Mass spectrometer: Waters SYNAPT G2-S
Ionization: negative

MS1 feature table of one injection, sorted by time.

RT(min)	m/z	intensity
2.23	193.035	4.2e3
2.23	307.086	2.0e3
2.23	449.109	1.7e3
2.23	262.010	1.7e3
2.23	129.055	1.5e3
2.23	345.119	1.5e3
2.23	116.034	1.2e3
2.23	282.968	1.1e3
2.23	123.008	8.5e2
2.23	647.200	7.8e2
2.23	563.143	7.1e2
2.23	245.407	7.1e2
2.23	245.547	6.4e2
2.23	262.076	6.2e2
2.23	477.016	6.2e2
2.23	336.110	4.8e2
2.23	593.150	4.4e2
2.25	162.056	2.8e3
2.25	327.107	2.6e3
2.25	301.038	1.1e3
2.25	403.161	1.1e3
2.25	498.999	1.0e3
2.25	514.073	6.7e2
2.25	310.953	5.3e2
2.25	245.535	4.4e2
2.25	361.149	4.4e2
2.25	229.118	4.0e2
2.27	458.022	3.0e3
2.27	612.176	2.4e3
2.27	615.185	2.1e3
2.27	495.975	1.6e3
2.27	648.198	9.5e2
2.27	475.046	7.5e2
2.27	257.049	5.6e2
2.27	263.009	4.2e2
2.27	270.007	4.2e2
2.28	286.002	4.0e3
2.28	212.465	1.4e3
2.28	237.091	1.2e3
2.28	529.067	1.2e3
